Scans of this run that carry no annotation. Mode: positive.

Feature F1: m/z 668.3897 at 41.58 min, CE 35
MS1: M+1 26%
<pre>
285.145 ... 2
299.119 ... 95
369.291 ... 2
470.049 ... 23
470.971 ... 100
475.346 ... 3
505.431 ... 1
506.142 ... 7
583.593 ... 1
650.216 ... 1
</pre>

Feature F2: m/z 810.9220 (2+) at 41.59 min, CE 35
<pre>
666.009 ... 12
680.011 ... 49
722.594 ... 13
736.567 ... 100
737.415 ... 14
788.112 ... 20
793.214 ... 7
1164.446 ... 15
1165.522 ... 10
1221.539 ... 7
</pre>

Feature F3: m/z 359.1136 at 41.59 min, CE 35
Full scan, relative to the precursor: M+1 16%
<pre>
344.106 ... 100
345.123 ... 7
</pre>

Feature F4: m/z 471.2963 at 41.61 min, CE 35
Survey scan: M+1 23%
<pre>
155.092 ... 11
197.052 ... 24
211.113 ... 16
280.883 ... 23
299.101 ... 100
330.335 ... 7
331.318 ... 9
369.166 ... 62
383.221 ... 58
453.280 ... 17
</pre>

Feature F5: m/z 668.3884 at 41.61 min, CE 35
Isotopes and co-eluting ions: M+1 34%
<pre>
210.938 ... 1
299.080 ... 76
369.275 ... 4
383.327 ... 2
469.832 ... 5
470.805 ... 100
475.271 ... 2
506.105 ... 7
649.693 ... 1
</pre>

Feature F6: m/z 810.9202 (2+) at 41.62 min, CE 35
<pre>
665.826 ... 13
666.432 ... 13
680.060 ... 80
722.570 ... 22
736.393 ... 100
737.005 ... 69
788.067 ... 30
793.089 ... 13
1164.589 ... 25
1165.541 ... 17
</pre>

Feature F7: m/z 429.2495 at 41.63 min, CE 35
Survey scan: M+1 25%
<pre>
131.107 ... 12
165.016 ... 9
197.001 ... 41
215.230 ... 12
267.210 ... 10
285.182 ... 73
341.236 ... 100
347.089 ... 8
386.394 ... 15
394.249 ... 8
</pre>

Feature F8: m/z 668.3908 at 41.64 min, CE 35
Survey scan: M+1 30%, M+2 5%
<pre>
285.159 ... 4
299.052 ... 92
369.107 ... 6
383.237 ... 2
469.560 ... 4
470.261 ... 14
470.996 ... 100
475.294 ... 2
505.935 ... 9
650.302 ... 2
</pre>

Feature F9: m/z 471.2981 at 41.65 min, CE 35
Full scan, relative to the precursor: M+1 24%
<pre>
196.909 ... 29
210.930 ... 11
280.711 ... 15
299.169 ... 100
327.185 ... 8
330.741 ... 13
351.184 ... 11
369.166 ... 82
383.183 ... 55
453.169 ... 15
</pre>

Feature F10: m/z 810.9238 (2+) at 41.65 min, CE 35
<pre>
666.020 ... 21
680.068 ... 88
722.607 ... 23
736.349 ... 100
737.054 ... 91
788.109 ... 29
1065.405 ... 13
1164.533 ... 29
1165.567 ... 14
1221.601 ... 13
</pre>

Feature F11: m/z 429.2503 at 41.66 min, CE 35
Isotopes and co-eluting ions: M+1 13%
<pre>
127.126 ... 41
197.035 ... 57
285.206 ... 59
335.176 ... 10
341.142 ... 100
355.353 ... 10
359.060 ... 9
383.217 ... 10
385.458 ... 15
411.350 ... 21
</pre>

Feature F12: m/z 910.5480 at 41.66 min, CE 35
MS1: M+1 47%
<pre>
343.141 ... 66
493.421 ... 97
626.463 ... 100
669.289 ... 85
749.657 ... 55
763.799 ... 78
768.580 ... 82
835.812 ... 74
877.200 ... 61
892.758 ... 74
</pre>

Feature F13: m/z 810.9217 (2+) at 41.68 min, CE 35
<pre>
665.889 ... 9
666.620 ... 9
680.072 ... 45
736.564 ... 100
737.491 ... 12
787.799 ... 9
788.452 ... 12
793.329 ... 10
1164.500 ... 19
1165.507 ... 9
</pre>

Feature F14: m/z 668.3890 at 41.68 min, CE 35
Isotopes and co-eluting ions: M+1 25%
<pre>
285.110 ... 5
299.099 ... 69
369.242 ... 2
438.075 ... 2
470.092 ... 11
470.950 ... 100
496.484 ... 2
506.001 ... 8
527.354 ... 2
649.743 ... 1
</pre>

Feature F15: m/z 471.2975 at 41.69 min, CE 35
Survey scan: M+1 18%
<pre>
197.024 ... 29
299.079 ... 100
327.123 ... 12
331.290 ... 18
342.856 ... 27
369.181 ... 73
383.158 ... 100
391.738 ... 20
453.403 ... 24
461.927 ... 12
</pre>

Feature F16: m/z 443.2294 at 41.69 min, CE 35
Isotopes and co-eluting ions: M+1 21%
<pre>
127.168 ... 32
197.061 ... 100
210.877 ... 6
253.072 ... 8
266.933 ... 12
299.065 ... 35
323.150 ... 10
341.263 ... 40
355.064 ... 17
425.246 ... 6
</pre>

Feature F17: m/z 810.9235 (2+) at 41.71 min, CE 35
<pre>
666.063 ... 22
679.820 ... 44
680.476 ... 47
722.599 ... 26
736.274 ... 98
736.956 ... 100
788.463 ... 21
793.248 ... 17
1164.517 ... 32
1165.521 ... 20
</pre>

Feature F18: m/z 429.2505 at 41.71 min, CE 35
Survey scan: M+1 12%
<pre>
126.986 ... 49
196.936 ... 20
275.153 ... 26
285.161 ... 79
323.071 ... 17
334.692 ... 14
340.997 ... 100
383.350 ... 25
401.249 ... 15
411.126 ... 50
</pre>

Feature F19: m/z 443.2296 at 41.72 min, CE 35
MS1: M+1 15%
<pre>
127.098 ... 28
131.081 ... 5
196.950 ... 100
253.115 ... 5
266.953 ... 26
299.172 ... 36
322.929 ... 10
341.208 ... 37
355.181 ... 26
397.195 ... 6
</pre>

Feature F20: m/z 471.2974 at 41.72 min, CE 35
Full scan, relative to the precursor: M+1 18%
<pre>
197.052 ... 57
270.781 ... 13
280.843 ... 14
299.060 ... 70
327.062 ... 27
342.710 ... 53
369.309 ... 74
383.124 ... 100
441.350 ... 18
453.117 ... 32
</pre>

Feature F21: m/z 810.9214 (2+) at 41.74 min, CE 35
<pre>
666.092 ... 14
680.067 ... 50
722.568 ... 13
736.620 ... 100
737.396 ... 12
788.061 ... 19
793.106 ... 8
1065.374 ... 8
1164.431 ... 17
1165.530 ... 8
</pre>

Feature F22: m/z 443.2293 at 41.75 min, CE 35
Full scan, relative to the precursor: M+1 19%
<pre>
127.125 ... 37
196.964 ... 100
211.102 ... 6
253.150 ... 8
266.952 ... 21
299.048 ... 51
341.130 ... 42
355.044 ... 30
397.309 ... 7
425.280 ... 6
</pre>

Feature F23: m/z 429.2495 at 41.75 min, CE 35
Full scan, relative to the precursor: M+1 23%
<pre>
164.997 ... 11
169.146 ... 14
197.044 ... 28
285.321 ... 54
341.113 ... 100
382.974 ... 12
386.148 ... 13
387.729 ... 10
411.466 ... 26
420.762 ... 10
</pre>

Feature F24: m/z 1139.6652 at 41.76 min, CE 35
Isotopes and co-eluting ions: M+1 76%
<pre>
914.467 ... 1
1010.522 ... 5
1053.656 ... 3
1081.569 ... 100
1082.558 ... 3
1111.558 ... 3
1121.553 ... 40
1122.643 ... 1
</pre>

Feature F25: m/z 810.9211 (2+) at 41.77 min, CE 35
<pre>
665.761 ... 9
679.819 ... 30
680.468 ... 27
722.325 ... 9
736.580 ... 100
737.448 ... 9
787.915 ... 15
793.487 ... 8
1164.482 ... 19
1165.527 ... 9
</pre>

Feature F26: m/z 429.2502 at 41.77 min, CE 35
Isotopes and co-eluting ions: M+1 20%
<pre>
126.937 ... 28
197.046 ... 61
285.165 ... 58
341.255 ... 100
369.107 ... 30
382.667 ... 25
383.305 ... 14
403.487 ... 23
407.903 ... 21
411.342 ... 36
</pre>

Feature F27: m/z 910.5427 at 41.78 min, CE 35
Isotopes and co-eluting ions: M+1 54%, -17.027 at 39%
<pre>
375.240 ... 42
506.474 ... 56
553.471 ... 51
613.820 ... 47
633.174 ... 71
669.776 ... 88
681.516 ... 86
836.604 ... 100
852.577 ... 42
893.215 ... 52
</pre>

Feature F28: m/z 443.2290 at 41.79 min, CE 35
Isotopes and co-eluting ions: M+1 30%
<pre>
127.091 ... 58
191.124 ... 15
197.140 ... 100
211.178 ... 21
283.051 ... 12
299.227 ... 55
313.238 ... 11
341.209 ... 75
355.016 ... 30
425.284 ... 20
</pre>

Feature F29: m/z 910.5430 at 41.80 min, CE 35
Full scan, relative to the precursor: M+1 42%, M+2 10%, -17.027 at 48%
<pre>
469.267 ... 22
506.560 ... 49
599.911 ... 16
633.381 ... 100
681.566 ... 23
779.235 ... 17
780.068 ... 60
850.004 ... 16
866.645 ... 18
892.120 ... 37
</pre>

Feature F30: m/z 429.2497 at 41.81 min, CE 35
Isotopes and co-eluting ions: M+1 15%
<pre>
127.146 ... 22
177.113 ... 16
197.094 ... 18
252.971 ... 18
256.762 ... 8
285.138 ... 32
319.308 ... 23
341.077 ... 100
343.121 ... 10
411.236 ... 17
</pre>

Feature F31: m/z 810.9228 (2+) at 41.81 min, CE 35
<pre>
666.018 ... 18
679.886 ... 53
680.504 ... 36
722.592 ... 23
736.393 ... 100
737.059 ... 65
787.863 ... 16
788.520 ... 13
1065.343 ... 13
1164.484 ... 29
</pre>

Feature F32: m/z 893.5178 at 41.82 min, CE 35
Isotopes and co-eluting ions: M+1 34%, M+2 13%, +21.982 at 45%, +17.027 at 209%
<pre>
383.425 ... 41
569.195 ... 26
613.294 ... 46
615.607 ... 28
661.291 ... 33
670.212 ... 72
738.281 ... 32
804.589 ... 100
805.370 ... 56
849.524 ... 28
</pre>

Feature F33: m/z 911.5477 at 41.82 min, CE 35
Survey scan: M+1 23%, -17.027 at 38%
<pre>
343.188 ... 32
469.704 ... 31
573.592 ... 34
633.160 ... 90
634.635 ... 28
681.244 ... 100
682.541 ... 39
685.451 ... 51
853.879 ... 48
879.043 ... 35
</pre>

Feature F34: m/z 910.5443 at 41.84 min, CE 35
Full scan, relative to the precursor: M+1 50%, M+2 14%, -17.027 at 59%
<pre>
465.507 ... 34
471.242 ... 27
490.541 ... 59
566.527 ... 34
681.277 ... 85
769.660 ... 28
840.585 ... 36
884.482 ... 36
893.020 ... 77
896.107 ... 100
</pre>

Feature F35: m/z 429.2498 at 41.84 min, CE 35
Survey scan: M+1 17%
<pre>
127.072 ... 44
165.176 ... 20
197.189 ... 12
200.981 ... 10
253.094 ... 8
285.219 ... 63
341.125 ... 100
343.413 ... 8
385.088 ... 11
411.158 ... 23
</pre>

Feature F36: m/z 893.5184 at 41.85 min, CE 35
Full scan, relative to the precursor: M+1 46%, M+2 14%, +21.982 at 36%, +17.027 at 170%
<pre>
385.745 ... 48
493.720 ... 43
639.571 ... 34
669.733 ... 44
683.312 ... 33
709.723 ... 40
746.347 ... 31
844.668 ... 33
850.513 ... 40
875.167 ... 100
</pre>

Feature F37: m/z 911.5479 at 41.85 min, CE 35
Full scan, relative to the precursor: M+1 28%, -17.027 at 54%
<pre>
465.165 ... 43
471.280 ... 28
483.272 ... 29
517.681 ... 83
633.421 ... 63
681.356 ... 100
739.892 ... 72
749.485 ... 30
811.567 ... 35
852.581 ... 68
</pre>

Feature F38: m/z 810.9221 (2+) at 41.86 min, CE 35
<pre>
665.875 ... 11
680.021 ... 49
722.632 ... 11
736.561 ... 100
737.463 ... 10
787.806 ... 10
788.541 ... 12
1164.514 ... 18
1165.546 ... 10
1221.535 ... 9
</pre>

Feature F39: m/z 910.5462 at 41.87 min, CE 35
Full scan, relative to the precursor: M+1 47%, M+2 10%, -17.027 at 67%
<pre>
352.335 ... 43
568.194 ... 91
571.961 ... 33
633.279 ... 47
666.613 ... 47
681.056 ... 100
764.292 ... 33
797.302 ... 77
842.993 ... 47
893.309 ... 36
</pre>

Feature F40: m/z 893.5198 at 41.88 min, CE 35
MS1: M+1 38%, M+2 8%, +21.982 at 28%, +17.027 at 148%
<pre>
488.826 ... 21
609.958 ... 26
643.092 ... 23
762.569 ... 33
773.452 ... 34
855.352 ... 69
857.267 ... 24
875.357 ... 100
876.033 ... 26
883.860 ... 60
</pre>

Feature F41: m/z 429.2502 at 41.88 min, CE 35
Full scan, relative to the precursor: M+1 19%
<pre>
127.110 ... 45
165.150 ... 18
196.999 ... 23
243.076 ... 12
285.182 ... 69
322.910 ... 11
341.122 ... 100
357.810 ... 60
383.220 ... 19
411.331 ... 31
</pre>

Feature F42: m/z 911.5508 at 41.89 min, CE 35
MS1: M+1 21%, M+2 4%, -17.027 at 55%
<pre>
349.280 ... 34
490.442 ... 14
507.521 ... 15
543.226 ... 21
622.647 ... 18
631.502 ... 14
633.036 ... 19
681.278 ... 100
766.594 ... 16
850.509 ... 21
</pre>

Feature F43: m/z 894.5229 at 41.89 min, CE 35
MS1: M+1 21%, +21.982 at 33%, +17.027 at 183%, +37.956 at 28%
<pre>
341.248 ... 28
633.379 ... 100
722.419 ... 27
724.554 ... 34
732.569 ... 83
749.934 ... 77
765.400 ... 32
841.537 ... 43
858.233 ... 47
866.305 ... 43
</pre>

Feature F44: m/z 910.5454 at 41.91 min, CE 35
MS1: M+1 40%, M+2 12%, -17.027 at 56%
<pre>
431.103 ... 24
436.458 ... 90
459.095 ... 40
464.488 ... 22
681.375 ... 100
698.518 ... 38
727.362 ... 31
837.874 ... 42
866.627 ... 22
892.398 ... 27
</pre>

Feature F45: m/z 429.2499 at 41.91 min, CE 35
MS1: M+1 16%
<pre>
197.047 ... 20
211.014 ... 22
261.127 ... 7
285.186 ... 41
311.364 ... 8
312.341 ... 7
341.143 ... 100
383.430 ... 15
388.065 ... 7
411.469 ... 41
</pre>

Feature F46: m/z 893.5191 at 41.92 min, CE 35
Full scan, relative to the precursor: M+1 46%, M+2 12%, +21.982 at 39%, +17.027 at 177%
<pre>
587.894 ... 100
616.330 ... 34
633.577 ... 82
651.261 ... 39
703.483 ... 56
731.555 ... 67
749.139 ... 43
763.062 ... 54
801.584 ... 39
857.245 ... 46
</pre>

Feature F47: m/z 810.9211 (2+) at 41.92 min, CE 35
<pre>
665.824 ... 7
680.053 ... 46
722.589 ... 12
736.549 ... 100
737.536 ... 9
787.852 ... 8
788.544 ... 11
1164.540 ... 18
1165.460 ... 9
1221.546 ... 10
</pre>

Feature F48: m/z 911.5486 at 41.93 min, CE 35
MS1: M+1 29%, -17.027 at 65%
<pre>
348.884 ... 11
405.392 ... 11
472.049 ... 15
575.336 ... 11
633.289 ... 68
681.471 ... 100
750.527 ... 14
823.628 ... 10
853.560 ... 9
875.509 ... 14
</pre>

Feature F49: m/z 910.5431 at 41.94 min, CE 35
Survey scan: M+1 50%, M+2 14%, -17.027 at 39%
<pre>
342.050 ... 36
426.249 ... 57
453.456 ... 51
651.553 ... 54
661.406 ... 41
681.497 ... 89
818.542 ... 100
852.536 ... 47
874.465 ... 82
879.631 ... 57
</pre>

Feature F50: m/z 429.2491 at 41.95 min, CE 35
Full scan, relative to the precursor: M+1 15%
<pre>
165.215 ... 19
187.116 ... 11
197.090 ... 48
240.990 ... 17
257.097 ... 14
285.113 ... 66
341.307 ... 100
383.253 ... 23
398.363 ... 13
411.233 ... 47
</pre>

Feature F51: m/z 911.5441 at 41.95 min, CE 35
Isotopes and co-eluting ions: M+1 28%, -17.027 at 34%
<pre>
347.222 ... 28
471.351 ... 30
578.804 ... 31
583.163 ... 52
626.622 ... 27
633.390 ... 100
681.301 ... 82
749.431 ... 57
808.452 ... 36
875.265 ... 29
</pre>

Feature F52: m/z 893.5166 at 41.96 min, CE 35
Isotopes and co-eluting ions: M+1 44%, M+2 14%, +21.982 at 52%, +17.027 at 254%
<pre>
401.208 ... 60
515.143 ... 25
560.916 ... 100
613.412 ... 34
655.227 ... 54
711.481 ... 45
746.294 ... 63
770.779 ... 40
807.203 ... 29
875.570 ... 61
</pre>

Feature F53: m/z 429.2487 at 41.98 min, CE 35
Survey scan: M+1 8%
<pre>
127.154 ... 34
165.136 ... 36
197.121 ... 74
235.163 ... 37
275.294 ... 41
285.239 ... 65
339.198 ... 35
341.185 ... 62
383.358 ... 71
411.310 ... 100
</pre>

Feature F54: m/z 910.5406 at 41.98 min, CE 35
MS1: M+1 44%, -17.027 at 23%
<pre>
289.252 ... 30
397.734 ... 35
507.117 ... 47
586.380 ... 31
633.156 ... 100
740.361 ... 95
852.709 ... 92
856.295 ... 82
888.589 ... 53
892.265 ... 38
</pre>

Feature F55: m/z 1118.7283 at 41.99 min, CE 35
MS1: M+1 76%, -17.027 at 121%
<pre>
579.729 ... 39
607.718 ... 28
962.226 ... 100
1060.235 ... 68
1100.742 ... 55
</pre>

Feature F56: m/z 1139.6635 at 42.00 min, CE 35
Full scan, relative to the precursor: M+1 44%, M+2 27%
<pre>
914.511 ... 2
1010.456 ... 5
1053.599 ... 3
1081.546 ... 100
1082.378 ... 3
1111.567 ... 3
1121.562 ... 38
1122.556 ... 1
</pre>

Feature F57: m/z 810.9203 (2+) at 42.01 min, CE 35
<pre>
666.028 ... 23
680.044 ... 73
722.403 ... 20
736.269 ... 100
736.963 ... 85
788.069 ... 29
793.169 ... 14
1164.447 ... 29
1165.475 ... 16
1221.533 ... 13
</pre>

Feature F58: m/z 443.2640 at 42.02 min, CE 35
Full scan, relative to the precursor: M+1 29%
<pre>
127.142 ... 40
131.141 ... 8
197.079 ... 93
215.162 ... 9
267.081 ... 9
285.022 ... 57
299.009 ... 8
336.944 ... 19
341.218 ... 17
355.086 ... 100
</pre>

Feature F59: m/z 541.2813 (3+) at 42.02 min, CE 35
<pre>
482.122 ... 2
491.337 ... 13
497.832 ... 3
509.698 ... 8
525.560 ... 7
582.946 ... 2
626.314 ... 2
680.076 ... 4
736.529 ... 100
737.465 ... 2
</pre>

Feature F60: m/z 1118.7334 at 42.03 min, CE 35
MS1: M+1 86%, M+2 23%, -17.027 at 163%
<pre>
348.122 ... 21
682.406 ... 10
795.202 ... 100
813.738 ... 12
840.033 ... 39
875.338 ... 21
878.984 ... 12
918.725 ... 12
987.970 ... 21
1100.385 ... 17
</pre>

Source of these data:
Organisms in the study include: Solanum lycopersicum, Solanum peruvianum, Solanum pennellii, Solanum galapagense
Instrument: LTQ-FT (Thermo Fisher Scientific)
Sample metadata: tissue: fruit; organism: Solanum pennellii; cultivar: LA0716
Data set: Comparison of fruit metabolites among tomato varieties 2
